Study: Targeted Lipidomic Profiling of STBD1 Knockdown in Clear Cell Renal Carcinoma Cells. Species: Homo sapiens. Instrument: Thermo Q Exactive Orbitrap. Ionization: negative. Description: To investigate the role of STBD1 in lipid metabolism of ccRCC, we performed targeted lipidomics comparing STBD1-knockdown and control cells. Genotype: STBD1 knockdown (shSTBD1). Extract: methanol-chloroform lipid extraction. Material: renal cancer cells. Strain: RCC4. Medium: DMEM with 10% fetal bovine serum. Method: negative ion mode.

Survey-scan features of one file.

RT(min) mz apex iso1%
14.40 930.7154 1.5e4 -
14.40 731.8343 1.5e4 -
14.42 706.8131 2.2e4 -
14.45 740.6785 2.8e4 -
14.48 1007.7899 1.7e4 -
14.48 1006.7860 1.6e4 -
14.50 822.6299 1.1e5 63
14.50 842.6655 4.6e4 65
14.53 725.6426 1.7e5 35
14.53 742.5729 6.7e4 39
14.53 728.6331 4.0e4 -
14.53 473.3065 3.6e4 -
14.53 1012.7751 1.9e4 -
14.56 636.8284 4.7e4 -
14.56 443.8660 1.8e4 -
14.56 982.7869 1.5e4 -
14.61 850.7849 6.0e4 59
14.61 1009.8070 1.6e4 -
14.64 669.6205 9.2e4 59
14.67 767.6230 1.8e4 -
14.70 985.8125 3.5e4 -
14.70 560.8092 2.0e4 -
14.72 1013.7789 2.9e4 -
14.72 694.7866 1.7e4 -
14.75 1039.7955 5.7e4 71
14.75 1010.8243 4.9e4 67
14.75 970.7490 3.1e4 64
14.75 1014.7860 3.1e4 56
14.75 1395.9329 1.6e4 91
14.75 1001.7995 1.5e4 -
14.78 988.7745 3.7e4 69
14.81 710.6677 1.3e5 46
14.81 700.6388 1.1e5 47
14.81 727.6579 4.3e4 -
14.81 824.6454 3.4e4 -
14.83 670.6285 1.2e5 -
14.83 697.6475 4.5e4 -
14.83 1421.9489 3.0e4 84
14.83 938.7588 2.4e4 66
14.83 902.7218 1.8e4 -
14.86 944.7330 1.3e5 55
14.86 918.7171 4.4e4 57
14.86 1012.7207 2.9e4 72
14.86 964.7746 1.8e4 66
14.89 924.6682 6.9e4 69
14.89 992.6564 4.9e4 43
14.89 648.4699 3.0e4 -
14.89 869.7140 2.4e4 -
14.89 1060.6424 2.2e4 -
14.89 1080.7083 1.8e4 67
14.89 628.7967 1.8e4 -
14.92 756.5883 1.4e5 -
14.92 758.5863 1.2e5 52
14.94 558.8118 2.2e4 -
14.94 774.8006 1.6e4 -
14.97 537.9014 2.6e4 -
14.97 699.4977 2.5e4 -
15.03 1089.0155 1.8e4 73
15.05 982.7849 6.9e4 44
15.05 1000.7961 1.5e4 -
15.08 1371.9339 5.5e4 87
15.08 1008.8008 5.2e4 74
15.08 1074.8130 2.7e4 58
15.08 1036.8408 2.5e4 -
15.11 1393.9153 2.0e4 88
15.14 1397.9494 1.2e5 80
15.14 741.6734 1.1e5 47
15.14 838.6601 7.5e4 -
15.14 1419.9318 3.9e4 103
15.14 794.7255 2.3e4 -
15.14 1487.9182 1.9e4 82
15.14 715.4538 1.7e4 -
15.14 949.7766 1.5e4 -
15.16 526.8549 1.9e4 -
15.16 785.6992 1.6e4 -
15.19 1423.9651 2.1e5 82
15.19 1445.9471 8.0e4 83
15.19 768.7088 3.4e4 -
15.22 1513.9342 2.4e4 98
15.25 570.8375 3.2e4 -
15.27 1449.9805 1.8e5 102
15.27 1471.9634 8.1e4 80
15.27 1539.9501 3.2e4 76
15.27 1041.8102 2.3e4 71
15.27 575.8637 1.6e4 -
15.30 248.9783 6.0e4 -
15.30 1385.9492 2.7e4 94
15.33 1411.9647 4.5e4 94
15.33 1433.9471 1.9e4 90
15.33 696.7839 1.6e4 -
15.36 1476.9963 6.1e4 -
15.36 1497.9764 2.4e4 110
15.36 1016.8042 1.9e4 -
15.36 1013.8289 1.6e4 71
15.38 1437.9812 4.9e4 112
15.38 966.7893 4.5e4 -
15.41 248.9838 2.7e4 -
15.41 821.7457 2.0e4 -
15.41 1459.9617 1.8e4 -
15.41 1347.9330 1.6e4 -
